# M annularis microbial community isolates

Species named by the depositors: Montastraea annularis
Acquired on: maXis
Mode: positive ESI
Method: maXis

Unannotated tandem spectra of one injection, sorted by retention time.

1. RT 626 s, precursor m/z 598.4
209.1[885]
256.1[981]
314.9[885]
362.9[1000]
449.9[1000]
504.8[789]
532.8[865]
596.3[961]
598.4[904]
598.5[923]

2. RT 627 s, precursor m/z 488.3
135.0[733]
244.9[867]
396.8[767]
422.8[850]
437.2[750]
444.8[767]
485.4[1000]
486.3[817]
488.3[850]
488.4[717]

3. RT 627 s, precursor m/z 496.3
159.0[385]
227.0[353]
332.9[410]
362.9[385]
362.9[1000]
384.6[459]
390.8[385]
471.8[377]
494.6[377]
496.3[565]

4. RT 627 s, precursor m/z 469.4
116.1[160]
156.1[160]
184.9[190]
266.0[282]
300.9[173]
466.8[167]
467.3[173]
467.3[167]
469.3[184]
469.4[1000]

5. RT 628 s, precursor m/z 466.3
182.1[778]
198.0[926]
306.0[667]
329.2[704]
378.9[796]
399.8[722]
423.8[1000]
428.1[722]
433.2[833]
437.2[704]

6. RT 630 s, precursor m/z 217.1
102.0[165]
132.0[179]
136.0[168]
195.7[147]
200.9[100]
217.1[1000]
217.2[122]
217.2[39]

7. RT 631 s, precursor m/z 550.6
159.0[440]
238.2[345]
322.9[371]
394.8[388]
394.9[396]
458.8[328]
498.8[328]
548.8[388]
550.4[319]
550.6[1000]

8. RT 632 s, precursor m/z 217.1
113.2[68]
148.9[264]
200.9[184]
215.1[215]
217.1[1000]
217.2[245]
217.2[245]

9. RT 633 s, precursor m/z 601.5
340.9[304]
345.2[354]
361.8[316]
420.9[285]
532.4[316]
553.7[285]
598.4[329]
598.9[291]
601.5[1000]
601.6[297]

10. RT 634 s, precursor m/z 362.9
159.0[723]
226.9[1000]
263.2[243]
278.9[266]
300.9[555]
310.2[254]
320.9[289]
360.4[283]
361.1[260]
363.2[289]

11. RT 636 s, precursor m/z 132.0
104.0[290]
105.9[312]
117.0[441]
122.0[344]
124.0[355]
130.2[1000]
132.0[333]

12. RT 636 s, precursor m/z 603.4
130.0[405]
227.0[722]
397.2[437]
397.6[413]
424.8[373]
497.8[381]
537.4[373]
601.5[1000]
603.4[873]
603.5[548]

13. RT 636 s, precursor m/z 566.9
159.0[490]
227.0[972]
322.9[547]
344.8[462]
362.9[1000]
384.8[453]
426.8[425]
458.8[576]
460.8[481]
566.6[425]

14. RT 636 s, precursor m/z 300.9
98.9[867]
116.4[778]
156.0[400]
249.3[667]
276.9[822]
279.1[444]
282.9[1000]
298.4[755]
300.9[711]
301.2[800]

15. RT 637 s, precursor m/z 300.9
131.5[673]
212.2[711]
230.9[615]
252.8[808]
256.7[1000]
257.2[865]
258.9[673]
274.8[942]
299.1[635]
301.2[654]

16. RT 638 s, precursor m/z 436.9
184.9[274]
222.9[286]
231.1[280]
232.9[268]
285.9[280]
299.0[292]
305.9[357]
321.9[286]
434.4[292]
437.2[1000]

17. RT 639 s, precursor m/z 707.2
233.2[139]
255.3[169]
285.0[145]
311.9[145]
339.2[145]
392.9[148]
559.8[126]
707.2[1000]
707.5[169]
707.5[134]

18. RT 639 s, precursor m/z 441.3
109.4[323]
306.9[271]
308.9[265]
356.2[347]
371.2[482]
371.3[259]
401.3[312]
424.2[341]
438.3[282]
441.3[1000]

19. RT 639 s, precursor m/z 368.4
108.5[158]
123.0[158]
183.1[212]
185.9[165]
282.9[169]
302.0[146]
329.2[169]
339.2[142]
368.2[181]
368.4[1000]

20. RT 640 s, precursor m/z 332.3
159.0[407]
174.6[380]
197.6[472]
228.9[435]
234.4[343]
240.3[380]
241.3[370]
267.0[398]
284.0[370]
332.3[1000]

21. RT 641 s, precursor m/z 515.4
220.9[463]
242.0[417]
242.9[546]
311.9[444]
433.1[426]
450.8[574]
468.8[454]
512.3[602]
513.3[528]
515.4[1000]

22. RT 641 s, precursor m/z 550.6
159.2[409]
226.9[400]
259.9[383]
298.4[365]
325.9[365]
385.9[365]
440.8[452]
490.8[409]
499.3[487]
550.6[1000]

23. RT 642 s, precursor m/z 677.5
135.0[467]
251.9[425]
266.0[408]
273.1[500]
362.8[425]
496.8[392]
498.9[433]
631.4[417]
675.5[592]
677.4[1000]

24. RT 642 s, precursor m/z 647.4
312.9[354]
378.9[370]
422.8[386]
459.9[386]
503.3[417]
537.8[417]
578.4[465]
579.4[378]
645.5[378]
647.4[1000]

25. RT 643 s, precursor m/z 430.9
107.1[140]
114.6[120]
159.0[199]
207.2[161]
227.0[1000]
295.1[143]
368.9[249]
371.2[132]
373.2[149]
429.3[117]

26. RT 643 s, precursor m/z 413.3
167.5[362]
240.9[433]
298.9[323]
300.8[386]
300.9[331]
371.2[386]
397.4[323]
413.2[370]
413.3[543]
413.3[1000]

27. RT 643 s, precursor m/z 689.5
376.9[782]
386.3[818]
488.9[800]
574.8[945]
609.7[873]
610.8[782]
618.7[909]
687.5[1000]
689.4[854]
689.5[836]

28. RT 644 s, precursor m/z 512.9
120.9[627]
159.0[663]
227.0[940]
242.9[566]
398.9[687]
406.8[639]
510.2[783]
510.3[747]
510.9[615]
511.3[1000]

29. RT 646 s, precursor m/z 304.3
134.9[229]
212.2[500]
215.4[289]
238.9[205]
246.2[265]
256.9[229]
270.5[247]
287.1[205]
302.2[319]
304.3[1000]

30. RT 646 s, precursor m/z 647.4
107.2[348]
242.9[355]
277.8[370]
294.9[348]
418.9[378]
575.8[370]
580.8[674]
634.2[415]
645.5[696]
647.4[1000]

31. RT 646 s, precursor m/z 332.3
129.0[229]
130.0[328]
159.0[344]
198.0[229]
214.9[271]
240.3[320]
266.0[336]
332.2[238]
332.3[1000]
332.4[336]

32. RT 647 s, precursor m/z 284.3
134.1[278]
148.9[361]
216.9[237]
222.9[577]
230.9[464]
240.9[289]
269.1[258]
282.2[351]
284.3[268]
284.3[1000]

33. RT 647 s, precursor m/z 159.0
115.1[918]
116.0[443]
118.1[524]
119.7[180]
125.7[82]
141.1[820]
145.1[623]
146.0[558]
146.1[1000]

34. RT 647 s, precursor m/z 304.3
197.1[123]
197.8[204]
212.2[161]
212.2[154]
218.9[177]
223.9[142]
238.0[142]
245.9[161]
280.1[135]
304.3[1000]

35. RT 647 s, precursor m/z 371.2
113.1[176]
173.1[239]
269.1[161]
290.9[190]
302.2[268]
353.2[161]
368.4[673]
369.3[468]
369.3[185]
371.2[1000]

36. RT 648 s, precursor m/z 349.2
212.8[188]
251.1[188]
266.0[110]
300.9[215]
302.9[257]
307.3[204]
311.1[178]
333.2[162]
347.2[194]
349.2[1000]

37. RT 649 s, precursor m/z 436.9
184.9[398]
266.0[326]
273.1[319]
308.9[435]
331.2[304]
343.3[312]
366.3[333]
371.2[290]
372.2[290]
437.2[1000]

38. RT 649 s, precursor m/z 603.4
159.0[521]
300.9[489]
348.8[670]
354.9[511]
460.8[489]
596.4[734]
601.2[553]
601.4[500]
601.5[575]
603.4[1000]

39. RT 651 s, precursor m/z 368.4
146.0[147]
166.0[160]
174.1[143]
217.1[173]
233.1[160]
267.2[186]
302.9[147]
355.3[179]
359.3[147]
368.4[1000]

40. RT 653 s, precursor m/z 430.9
159.0[509]
225.1[230]
227.0[1000]
228.0[209]
300.9[217]
320.9[374]
327.1[209]
362.9[235]
429.3[322]
431.3[204]

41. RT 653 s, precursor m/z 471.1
201.0[511]
220.1[478]
266.0[837]
320.7[565]
342.0[554]
469.2[587]
469.3[620]
469.4[1000]
471.1[707]
471.3[554]

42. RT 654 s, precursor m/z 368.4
130.0[229]
156.1[265]
267.1[301]
280.9[223]
284.3[223]
322.9[199]
366.3[199]
368.3[211]
368.3[181]
368.4[1000]

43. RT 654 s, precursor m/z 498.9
159.0[305]
227.0[1000]
294.9[286]
300.9[454]
322.9[290]
324.9[216]
362.9[257]
496.3[245]
496.8[216]
497.3[334]

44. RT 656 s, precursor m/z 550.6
169.0[197]
232.1[229]
286.9[215]
294.9[197]
349.3[251]
375.2[215]
410.8[197]
486.1[202]
504.9[404]
550.6[1000]

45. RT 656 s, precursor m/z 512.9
123.9[557]
202.2[545]
378.9[545]
382.8[523]
383.8[534]
437.9[591]
452.8[795]
511.2[523]
511.3[1000]
512.8[545]

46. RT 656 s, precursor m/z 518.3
103.6[517]
130.0[472]
242.9[450]
243.1[472]
252.4[450]
282.1[539]
458.8[571]
515.4[1000]
515.4[527]
518.4[539]

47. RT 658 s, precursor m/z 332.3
145.3[525]
198.0[808]
199.0[525]
217.1[392]
240.3[275]
266.0[358]
308.9[333]
330.3[317]
332.2[333]
332.3[1000]

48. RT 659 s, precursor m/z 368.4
210.1[237]
219.3[283]
282.9[191]
293.1[196]
321.2[222]
328.2[258]
329.2[186]
368.2[247]
368.4[1000]
368.5[175]

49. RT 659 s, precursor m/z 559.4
227.0[586]
376.9[463]
382.8[290]
384.8[333]
466.9[593]
492.8[296]
556.4[302]
557.4[457]
559.3[296]
559.4[1000]

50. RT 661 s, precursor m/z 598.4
227.0[768]
236.9[739]
249.9[739]
340.4[681]
379.9[652]
393.9[739]
450.8[638]
536.8[609]
591.4[696]
596.4[1000]

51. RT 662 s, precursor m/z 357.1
133.0[317]
218.9[533]
220.9[417]
222.9[325]
320.9[317]
338.4[450]
355.1[417]
355.3[408]
357.1[1000]
357.3[342]

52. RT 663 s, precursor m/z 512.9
133.0[561]
145.4[521]
147.1[521]
359.4[612]
444.3[500]
471.1[500]
510.3[561]
510.3[1000]
510.9[837]
511.3[551]

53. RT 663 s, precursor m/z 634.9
126.7[247]
159.0[332]
199.2[242]
226.9[1000]
274.7[264]
329.3[270]
362.9[281]
498.9[730]
569.3[253]
631.4[264]

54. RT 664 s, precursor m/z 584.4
305.2[405]
308.9[397]
311.9[373]
330.9[754]
447.9[540]
562.7[476]
581.5[452]
582.1[460]
582.4[1000]
584.4[460]

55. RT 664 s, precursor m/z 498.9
130.0[197]
159.0[413]
227.0[1000]
308.8[177]
322.9[189]
362.9[209]
390.9[201]
436.9[252]
496.3[185]
496.3[343]

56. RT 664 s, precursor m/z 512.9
242.9[480]
277.1[500]
306.9[500]
310.0[460]
379.1[460]
382.8[480]
422.8[490]
510.3[960]
510.9[630]
511.3[1000]

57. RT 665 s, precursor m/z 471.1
116.1[651]
184.9[301]
206.2[308]
266.0[486]
299.2[336]
340.8[390]
361.8[322]
469.4[562]
471.1[562]
471.3[1000]

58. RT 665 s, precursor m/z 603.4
227.0[1000]
266.0[517]
401.9[529]
409.6[529]
429.9[506]
470.0[448]
535.3[460]
535.8[494]
589.2[552]
603.4[885]

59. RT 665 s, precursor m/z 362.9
96.9[203]
159.0[656]
187.1[158]
227.0[1000]
229.0[178]
234.9[158]
252.9[208]
342.9[195]
359.1[170]
360.4[191]

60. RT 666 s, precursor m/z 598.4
176.1[709]
216.9[607]
226.9[1000]
393.9[570]
444.9[810]
483.9[607]
506.9[557]
531.2[645]
562.4[557]
598.4[759]

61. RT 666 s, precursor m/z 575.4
159.0[349]
218.2[309]
311.8[322]
322.9[342]
342.9[302]
353.3[302]
393.9[309]
487.4[389]
573.4[1000]
575.4[584]

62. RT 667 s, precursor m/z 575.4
240.9[589]
357.1[343]
376.3[336]
385.2[343]
460.8[343]
542.4[396]
573.4[440]
575.3[343]
575.4[366]
575.4[1000]

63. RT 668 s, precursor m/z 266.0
127.6[443]
130.0[1000]
154.1[423]
171.0[505]
211.8[464]
218.9[557]
219.9[536]
223.6[516]
239.2[526]
266.1[835]

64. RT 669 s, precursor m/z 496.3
105.0[361]
159.0[444]
163.0[354]
227.0[1000]
292.0[361]
300.9[340]
346.8[312]
362.9[444]
420.8[382]
493.3[389]

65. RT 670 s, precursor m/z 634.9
130.0[216]
135.1[242]
159.0[255]
227.0[303]
362.9[1000]
390.8[242]
430.9[329]
516.8[303]
591.9[229]
632.4[277]

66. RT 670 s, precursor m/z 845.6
275.6[350]
456.8[379]
470.9[336]
572.7[293]
684.8[307]
704.9[343]
737.7[343]
754.8[293]
756.2[293]
845.6[1000]

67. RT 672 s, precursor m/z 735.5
127.5[398]
199.0[380]
227.0[481]
601.8[407]
605.8[389]
619.8[444]
641.9[389]
674.7[407]
693.3[435]
735.5[1000]

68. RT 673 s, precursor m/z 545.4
207.8[432]
224.7[387]
227.0[1000]
263.9[396]
311.1[406]
333.2[414]
366.3[469]
543.4[928]
545.4[748]
545.4[694]

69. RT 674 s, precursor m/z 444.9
129.0[269]
159.0[282]
226.9[1000]
242.9[322]
243.0[282]
252.9[295]
442.4[322]
443.3[497]
443.3[309]
445.3[289]

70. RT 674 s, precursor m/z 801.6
159.0[246]
205.8[261]
364.1[277]
398.9[231]
483.8[267]
554.8[256]
715.2[261]
744.3[256]
764.0[256]
801.6[1000]

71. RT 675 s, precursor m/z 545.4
181.1[395]
271.0[477]
353.0[422]
371.2[459]
411.2[504]
434.0[422]
501.8[422]
542.4[459]
543.4[1000]
545.4[477]

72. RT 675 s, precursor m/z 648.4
159.0[1000]
184.9[621]
244.9[540]
459.3[563]
459.8[621]
466.9[586]
534.8[782]
621.8[552]
645.5[575]
646.5[736]

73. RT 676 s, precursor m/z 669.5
198.0[235]
401.9[230]
405.9[230]
459.2[219]
473.9[265]
489.8[240]
498.9[224]
550.7[224]
621.8[235]
669.5[1000]

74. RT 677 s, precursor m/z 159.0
99.5[681]
101.0[696]
127.0[594]
141.0[536]
143.1[217]
143.2[507]
145.1[449]
146.1[1000]
147.9[913]
159.0[609]

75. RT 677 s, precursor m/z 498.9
227.0[1000]
267.0[159]
300.9[146]
347.9[138]
351.1[151]
360.8[138]
362.9[197]
454.9[122]
497.3[157]
498.8[122]

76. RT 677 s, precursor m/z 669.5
133.3[274]
139.1[245]
242.9[407]
443.4[250]
484.8[255]
536.9[270]
621.7[235]
667.9[245]
669.4[549]
669.5[1000]

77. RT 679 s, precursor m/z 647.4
243.9[366]
249.0[306]
266.0[377]
303.2[295]
330.9[514]
350.9[279]
534.8[284]
534.9[312]
645.5[312]
647.4[1000]

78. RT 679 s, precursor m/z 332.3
130.0[265]
135.1[279]
149.9[245]
198.0[272]
242.2[422]
262.9[245]
287.1[279]
316.2[299]
330.3[238]
332.3[1000]

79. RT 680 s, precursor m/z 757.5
267.2[262]
331.9[252]
565.8[238]
587.3[219]
647.0[224]
651.2[257]
689.7[257]
703.0[243]
753.5[324]
757.5[1000]

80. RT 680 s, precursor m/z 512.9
106.4[444]
226.9[694]
243.9[528]
310.9[500]
322.5[519]
325.6[481]
378.9[426]
439.8[426]
510.3[519]
510.8[1000]

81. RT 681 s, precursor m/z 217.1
100.2[122]
122.8[119]
130.0[119]
174.1[94]
185.1[83]
186.1[130]
200.9[122]
202.1[102]
217.0[149]
217.1[1000]

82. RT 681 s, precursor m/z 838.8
227.0[1000]
482.9[556]
492.8[600]
494.9[578]
576.3[645]
661.8[678]
763.2[689]
771.9[745]
774.8[833]
836.5[645]

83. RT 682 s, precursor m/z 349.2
197.1[347]
212.1[250]
213.0[379]
226.9[226]
300.9[371]
303.2[274]
347.1[194]
347.2[89]
349.2[1000]

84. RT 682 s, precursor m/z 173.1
99.5[81]
128.1[758]
138.7[838]
157.1[645]
159.1[774]
160.1[677]
173.1[1000]

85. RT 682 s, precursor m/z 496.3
159.0[204]
176.1[184]
227.0[1000]
283.4[180]
294.9[177]
296.9[188]
299.2[188]
354.5[196]
362.9[177]
496.3[302]

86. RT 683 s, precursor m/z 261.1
121.1[320]
141.2[312]
155.0[328]
236.9[242]
247.1[367]
247.8[219]
259.1[211]
259.1[281]
261.1[1000]
261.2[188]

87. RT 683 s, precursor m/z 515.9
142.9[714]
176.0[1000]
219.1[649]
244.9[675]
362.9[636]
429.3[688]
450.2[649]
450.6[714]
513.4[624]
516.3[831]

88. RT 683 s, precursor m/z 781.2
242.9[125]
325.1[133]
510.3[128]
725.7[130]
732.8[133]
739.3[142]
760.9[133]
778.6[155]
779.5[275]
781.2[1000]

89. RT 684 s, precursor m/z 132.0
122.0[495]
130.2[1000]
130.4[95]
132.0[400]
132.1[337]

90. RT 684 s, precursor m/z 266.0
130.0[1000]
154.9[299]
209.1[215]
209.9[278]
211.1[278]
218.9[389]
244.9[236]
266.2[271]
266.2[278]
266.2[250]

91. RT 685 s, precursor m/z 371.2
198.4[373]
226.1[336]
231.2[328]
233.0[373]
240.9[321]
283.3[388]
301.2[366]
303.1[336]
368.4[1000]
371.2[545]

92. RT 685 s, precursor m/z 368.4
156.0[124]
203.1[116]
226.9[124]
268.3[108]
299.0[110]
300.9[110]
303.9[137]
304.9[121]
324.3[105]
368.4[1000]

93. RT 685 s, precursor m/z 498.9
159.0[982]
221.5[382]
227.0[1000]
314.3[347]
331.4[382]
362.9[512]
397.2[323]
455.1[382]
496.3[471]
497.3[329]

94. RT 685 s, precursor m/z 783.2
242.0[482]
264.9[455]
398.9[455]
553.8[500]
703.2[393]
707.3[536]
717.8[393]
779.6[393]
781.2[1000]
783.5[607]

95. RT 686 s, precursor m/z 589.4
231.1[500]
309.3[471]
342.8[490]
458.9[539]
510.3[529]
526.9[510]
587.4[579]
587.6[657]
589.4[921]
589.4[1000]

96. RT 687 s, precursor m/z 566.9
159.0[504]
166.7[180]
224.9[207]
227.0[668]
240.9[184]
293.1[234]
294.9[234]
314.8[215]
362.9[1000]
430.9[742]

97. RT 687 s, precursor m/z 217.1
115.4[172]
128.9[99]
143.0[106]
158.1[185]
185.1[132]
186.1[119]
200.9[112]
215.1[112]
217.1[1000]
217.2[172]

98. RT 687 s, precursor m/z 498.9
107.0[167]
159.0[385]
196.0[170]
227.0[1000]
229.1[167]
362.9[514]
467.3[164]
495.5[252]
496.4[233]
497.3[192]

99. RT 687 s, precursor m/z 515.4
227.0[1000]
243.9[606]
244.9[328]
309.9[328]
331.2[328]
344.8[350]
452.8[394]
507.8[423]
513.4[562]
515.6[343]

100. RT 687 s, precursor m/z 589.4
133.0[391]
178.1[443]
277.8[348]
347.9[478]
352.8[348]
422.8[313]
458.8[374]
501.4[348]
587.4[557]
589.4[1000]
